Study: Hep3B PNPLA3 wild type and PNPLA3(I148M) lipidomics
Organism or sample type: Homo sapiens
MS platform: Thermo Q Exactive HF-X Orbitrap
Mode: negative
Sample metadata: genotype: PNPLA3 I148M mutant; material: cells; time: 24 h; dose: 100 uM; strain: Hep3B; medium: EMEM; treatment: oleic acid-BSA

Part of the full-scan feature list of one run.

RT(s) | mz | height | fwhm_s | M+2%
913 | 285.244 | 4.5e4 | 13 | -
913 | 794.413 | 4.4e4 | 5 | -
913 | 527.338 | 4.2e4 | 12 | -
913 | 483.470 | 4.0e4 | 12 | -
913 | 576.864 | 4.0e4 | 13 | -
913 | 257.176 | 3.9e4 | 18 | -
913 | 260.916 | 3.8e4 | 20 | -
914 | 226.966 | 2.6e5 | 10 | 15
914 | 452.923 | 2.0e5 | 10 | -
914 | 514.893 | 1.6e5 | 10 | -
914 | 743.595 | 1.6e5 | 9 | -
914 | 332.922 | 8.4e4 | 9 | -
914 | 372.902 | 7.8e4 | 7 | -
914 | 283.264 | 7.6e4 | 11 | -
914 | 773.642 | 6.9e4 | 9 | -
914 | 334.997 | 6.3e4 | 6 | -
914 | 733.524 | 6.1e4 | 4 | -
914 | 400.909 | 6.1e4 | 9 | -
914 | 306.919 | 5.4e4 | 7 | -
914 | 530.868 | 4.7e4 | 6 | -
914 | 795.413 | 4.6e4 | 5 | -
914 | 383.353 | 4.5e4 | 13 | -
914 | 265.148 | 4.3e4 | 22 | -
914 | 525.490 | 4.3e4 | 11 | -
914 | 281.249 | 4.1e4 | 15 | -
914 | 268.954 | 4.1e4 | 7 | -
914 | 243.947 | 3.9e4 | 17 | -
914 | 567.536 | 3.8e4 | 12 | -
915 | 446.906 | 2.5e5 | 8 | -
915 | 264.934 | 2.0e5 | 10 | -
915 | 304.914 | 1.8e5 | 10 | -
915 | 362.941 | 1.4e5 | 9 | -
915 | 710.650 | 9.8e4 | 13 | -
915 | 1314.065 | 9.7e4 | 6 | -
915 | 765.570 | 9.4e4 | 6 | -
915 | 583.530 | 9.2e4 | 13 | -
915 | 565.557 | 9.0e4 | 10 | -
915 | 814.643 | 7.8e4 | 7 | -
915 | 455.411 | 6.6e4 | 14 | -
915 | 797.413 | 5.9e4 | 5 | -
915 | 394.892 | 5.7e4 | 7 | -
915 | 849.623 | 5.6e4 | 13 | -
915 | 482.877 | 5.4e4 | 7 | -
915 | 457.388 | 5.2e4 | 12 | -
915 | 550.864 | 5.0e4 | 7 | -
915 | 430.929 | 4.9e4 | 12 | -
915 | 468.897 | 4.8e4 | 10 | -
915 | 470.972 | 4.4e4 | 7 | -
915 | 398.912 | 4.2e4 | 7 | -
915 | 326.905 | 4.0e4 | 8 | -
916 | 702.545 | 2.3e5 | 8 | 19
916 | 520.910 | 2.0e5 | 11 | -
916 | 482.466 | 2.0e5 | 12 | -
916 | 499.436 | 1.8e5 | 14 | -
916 | 555.499 | 1.4e5 | 14 | -
916 | 906.635 | 1.3e5 | 7 | 41
916 | 754.576 | 1.2e5 | 8 | -
916 | 702.588 | 1.1e5 | 10 | -
916 | 727.648 | 8.5e4 | 8 | -
916 | 288.937 | 8.5e4 | 15 | -
916 | 1395.872 | 7.7e4 | 5 | -
916 | 297.244 | 7.7e4 | 12 | -
916 | 249.029 | 7.7e4 | 9 | -
916 | 582.881 | 7.6e4 | 12 | -
916 | 872.637 | 7.2e4 | 20 | -
916 | 229.906 | 6.6e4 | 15 | -
916 | 541.483 | 5.6e4 | 14 | -
916 | 556.881 | 5.4e4 | 9 | -
916 | 396.891 | 5.4e4 | 7 | -
916 | 348.954 | 5.2e4 | 32 | -
916 | 303.914 | 4.9e4 | 14 | -
916 | 462.323 | 4.8e4 | 13 | -
916 | 462.880 | 4.6e4 | 8 | -
916 | 243.196 | 4.5e4 | 13 | -
916 | 369.338 | 4.4e4 | 11 | -
916 | 286.027 | 4.3e4 | 6 | -
916 | 248.985 | 4.3e4 | 10 | -
916 | 624.869 | 4.2e4 | 12 | -
916 | 296.893 | 4.1e4 | 9 | -
916 | 229.144 | 4.0e4 | 40 | -
916 | 507.478 | 4.0e4 | 11 | -
916 | 402.985 | 3.9e4 | 11 | -
916 | 489.278 | 3.8e4 | 6 | -
917 | 329.033 | 2.2e5 | 43 | -
917 | 527.467 | 2.2e5 | 14 | -
917 | 864.575 | 1.1e5 | 6 | 29
917 | 221.154 | 9.6e4 | 14 | -
917 | 970.720 | 8.7e4 | 6 | -
917 | 1084.713 | 7.3e4 | 6 | -
917 | 485.420 | 7.2e4 | 14 | -
917 | 513.452 | 6.8e4 | 14 | -
917 | 826.560 | 6.5e4 | 18 | -
917 | 1357.856 | 4.6e4 | 5 | -
917 | 828.576 | 3.8e4 | 6 | -
918 | 856.610 | 6.9e4 | 18 | -
918 | 815.647 | 5.0e4 | 12 | -
918 | 679.508 | 4.2e4 | 5 | -
918 | 1068.688 | 1.1e5 | 7 | 31
918 | 596.563 | 7.8e4 | 6 | -
918 | 777.531 | 6.8e4 | 6 | -
918 | 796.549 | 4.9e4 | 12 | -
918 | 1187.751 | 4.5e4 | 12 | -
918 | 1208.788 | 3.9e4 | 6 | -
920 | 869.680 | 9.4e4 | 19 | -
920 | 824.663 | 9.2e4 | 6 | -
921 | 1032.722 | 9.9e4 | 6 | 32
921 | 938.656 | 7.0e4 | 6 | -
922 | 742.632 | 5.5e4 | 24 | -
922 | 242.995 | 4.5e4 | 33 | -
923 | 271.016 | 2.3e5 | 23 | -
923 | 1078.709 | 6.9e4 | 6 | -
923 | 820.589 | 6.9e4 | 4 | -
923 | 685.506 | 4.5e4 | 23 | -
923 | 842.631 | 3.6e4 | 21 | -
924 | 1534.897 | 4.9e4 | 7 | 54
925 | 860.590 | 1.1e5 | 22 | -
925 | 839.619 | 5.5e4 | 25 | -
925 | 886.639 | 3.9e4 | 18 | -
926 | 846.624 | 2.3e5 | 32 | -
928 | 820.609 | 8.2e4 | 22 | -
928 | 861.592 | 4.2e4 | 21 | -
929 | 1255.771 | 1.2e5 | 8 | 25
929 | 202.939 | 5.1e4 | 27 | -
929 | 914.551 | 3.9e4 | 7 | -
930 | 990.711 | 3.3e5 | 7 | 19
930 | 846.564 | 1.0e5 | 8 | -
930 | 1246.766 | 1.0e5 | 7 | 68
930 | 230.931 | 5.9e4 | 24 | -
930 | 224.880 | 5.5e4 | 21 | -
930 | 1132.774 | 5.4e4 | 7 | -
930 | 1058.698 | 5.0e4 | 5 | -
930 | 765.607 | 3.9e4 | 9 | -
930 | 944.706 | 3.9e4 | 7 | -
931 | 1369.857 | 3.5e5 | 7 | 35
931 | 212.911 | 2.1e5 | 49 | -
931 | 808.587 | 1.9e5 | 7 | -
931 | 618.583 | 1.4e5 | 6 | -
931 | 816.613 | 1.3e5 | 30 | -
931 | 1331.818 | 1.3e5 | 6 | 46
931 | 840.659 | 8.6e4 | 6 | -
931 | 221.879 | 5.5e4 | 25 | -
931 | 868.607 | 4.8e4 | 9 | -
931 | 908.642 | 3.9e4 | 10 | -
932 | 746.592 | 3.1e5 | 4 | 13
932 | 678.605 | 3.1e5 | 6 | 12
932 | 654.560 | 2.1e5 | 7 | -
932 | 1437.845 | 6.6e4 | 6 | -
933 | 690.566 | 1.4e5 | 6 | -
933 | 848.620 | 1.2e5 | 9 | 20
933 | 216.879 | 8.4e4 | 21 | -
933 | 218.878 | 6.3e4 | 21 | -
933 | 622.578 | 1.6e5 | 6 | -
933 | 763.604 | 9.2e4 | 84 | -
933 | 730.577 | 7.0e4 | 11 | -
933 | 1182.774 | 5.4e4 | 6 | -
933 | 715.613 | 4.5e4 | 22 | -
933 | 821.612 | 4.3e4 | 26 | -
934 | 655.564 | 1.4e5 | 9 | -
934 | 275.076 | 4.3e4 | 21 | -
934 | 1401.884 | 4.2e4 | 7 | -
934 | 288.140 | 3.7e4 | 26 | -
934 | 825.634 | 3.7e4 | 14 | -
935 | 628.544 | 1.5e5 | 6 | 35
935 | 752.551 | 8.7e4 | 6 | -
937 | 244.901 | 5.4e4 | 38 | -
937 | 1425.884 | 4.5e4 | 6 | -
937 | 1206.810 | 4.2e4 | 4 | -
938 | 314.112 | 5.1e4 | 20 | -
939 | 1192.794 | 2.2e5 | 7 | 29
939 | 866.629 | 1.1e5 | 15 | -
939 | 940.605 | 7.9e4 | 4 | -
939 | 912.650 | 6.9e4 | 12 | -
939 | 629.443 | 5.5e4 | 21 | -
939 | 674.484 | 4.6e4 | 12 | -
939 | 658.478 | 3.8e4 | 20 | -
940 | 1016.725 | 2.3e5 | 6 | -
940 | 1154.779 | 1.9e5 | 6 | -
940 | 893.648 | 1.5e5 | 17 | -
940 | 823.606 | 7.8e4 | 10 | -
941 | 769.624 | 2.6e5 | 7 | 13
941 | 647.466 | 5.4e4 | 26 | -
942 | 776.641 | 1.7e5 | 5 | -
942 | 214.372 | 1.6e5 | 8 | -
942 | 657.475 | 1.1e5 | 58 | -
942 | 810.601 | 7.3e4 | 7 | -
943 | 764.603 | 3.1e5 | 6 | -
943 | 677.545 | 2.2e5 | 67 | -
943 | 696.615 | 1.7e5 | 7 | -
943 | 694.655 | 1.4e5 | 10 | -
943 | 990.646 | 1.2e5 | 6 | -
943 | 221.154 | 7.4e4 | 20 | -
943 | 214.419 | 7.3e4 | 15 | -
943 | 214.425 | 6.7e4 | 16 | -
943 | 757.647 | 6.5e4 | 18 | -
943 | 302.829 | 5.9e4 | 19 | -
943 | 748.619 | 5.9e4 | 24 | -
943 | 215.129 | 5.8e4 | 5 | -
943 | 859.156 | 5.5e4 | 11 | -
944 | 792.613 | 3.0e5 | 15 | -
944 | 652.589 | 2.2e5 | 6 | -
